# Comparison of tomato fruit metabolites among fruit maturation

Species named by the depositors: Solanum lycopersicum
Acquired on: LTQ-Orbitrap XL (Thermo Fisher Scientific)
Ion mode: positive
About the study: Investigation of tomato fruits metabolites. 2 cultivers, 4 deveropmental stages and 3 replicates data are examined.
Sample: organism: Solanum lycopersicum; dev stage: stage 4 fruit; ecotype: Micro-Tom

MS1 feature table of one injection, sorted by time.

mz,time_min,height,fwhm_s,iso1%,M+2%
428.213,1.47,3.8e4,7,-,-
322.150,1.47,3.7e4,11,-,-
474.218,1.49,2.2e5,12,19,-
192.069,1.49,1.5e5,8,-,-
374.108,1.49,6.3e4,7,-,-
603.072,1.49,6.2e4,11,-,-
133.099,1.49,5.5e4,13,-,-
363.176,1.49,4.6e4,5,-,-
236.999,1.49,4.2e4,28,-,-
136.508,1.49,4.2e4,12,-,-
220.082,1.49,3.9e4,10,-,-
392.228,1.49,3.9e4,11,-,-
170.045,1.51,2.7e5,8,7,-
362.086,1.51,2.5e5,7,-,-
176.092,1.51,2.3e5,8,-,-
136.076,1.51,1.4e5,8,-,-
226.011,1.51,1.3e5,8,-,-
458.166,1.51,1.2e5,7,-,-
205.082,1.51,1.1e5,8,-,-
369.129,1.51,7.2e4,5,-,-
524.197,1.51,6.8e4,8,-,-
139.050,1.51,4.7e4,8,-,-
307.186,1.51,4.6e4,7,-,-
442.228,1.51,4.0e4,9,-,-
426.963,1.51,3.8e4,5,-,-
206.102,1.54,2.4e5,9,-,-
241.155,1.54,1.4e5,26,17,-
704.225,1.54,9.5e4,14,37,-
397.056,1.54,7.6e4,30,-,-
206.026,1.54,5.0e4,14,-,-
272.008,1.54,3.4e4,21,-,-
132.099,1.56,2.4e5,6,-,-
132.100,1.56,2.2e5,11,-,-
276.108,1.56,2.0e5,9,10,-
425.213,1.56,6.4e4,8,-,-
166.072,1.56,6.1e4,6,-,-
327.302,1.56,4.7e4,8,-,-
339.059,1.56,4.2e4,10,-,-
332.074,1.56,4.2e4,9,-,-
411.044,1.56,3.5e4,39,-,-
328.125,1.58,2.0e5,8,12,-
198.795,1.58,6.3e4,22,-,-
455.152,1.58,4.9e4,6,-,-
577.930,1.58,4.1e4,11,-,-
189.723,1.58,3.4e4,31,-,-
414.176,1.60,2.4e5,13,21,-
633.168,1.60,1.0e5,6,-,-
561.215,1.60,6.0e4,6,-,-
242.982,1.60,3.9e4,52,-,-
189.746,1.60,3.7e4,49,-,-
137.059,1.60,3.5e4,8,-,-
431.202,1.60,3.4e4,5,-,-
384.223,1.62,1.0e5,17,14,-
370.153,1.62,9.4e4,9,-,-
356.137,1.62,7.6e4,9,-,-
378.081,1.62,7.3e4,11,-,-
514.050,1.62,4.9e4,7,-,-
194.085,1.64,1.6e5,10,-,-
268.115,1.64,9.5e4,10,-,-
268.077,1.64,6.2e4,9,-,-
198.793,1.64,5.3e4,9,-,-
268.133,1.64,5.1e4,9,-,-
268.075,1.64,3.5e4,7,-,-
390.212,1.66,7.9e4,9,-,-
426.009,1.66,4.9e4,38,-,-
104.107,1.66,3.9e4,25,-,-
193.034,1.68,1.5e5,22,-,-
551.196,1.68,7.4e4,11,31,-
368.155,1.68,6.1e4,9,-,-
187.155,1.68,5.7e4,9,-,-
154.050,1.68,5.6e4,8,-,-
190.071,1.70,1.9e5,9,-,-
233.113,1.73,6.5e4,11,-,-
478.108,1.73,3.4e4,10,-,-
229.155,1.75,1.3e5,14,14,-
291.084,1.75,6.5e4,13,-,-
149.081,1.75,5.3e4,15,-,-
311.134,1.75,4.9e4,13,-,-
512.197,1.78,2.1e5,11,23,-
328.160,1.78,1.5e5,14,13,-
267.098,1.78,7.0e4,9,-,-
285.096,1.78,5.9e4,11,-,-
429.223,1.78,4.0e4,8,-,-
327.316,1.78,3.7e4,21,-,-
137.046,1.78,3.4e4,8,-,-
567.191,1.80,1.9e5,8,22,-
322.055,1.80,7.0e4,12,-,-
439.145,1.80,6.7e4,11,-,-
456.171,1.80,6.4e4,12,-,-
460.194,1.80,4.5e4,11,-,-
892.372,1.80,3.7e4,9,-,-
322.107,1.83,1.9e5,11,13,-
168.088,1.83,5.8e4,10,-,-
284.134,1.83,4.8e4,14,-,-
680.225,1.83,4.3e4,11,-,-
383.145,1.86,1.1e5,11,-,-
360.129,1.86,8.0e4,15,-,-
385.092,1.86,3.4e4,70,-,-
614.229,1.88,1.1e5,12,24,-
251.034,1.88,5.6e4,117,-,-
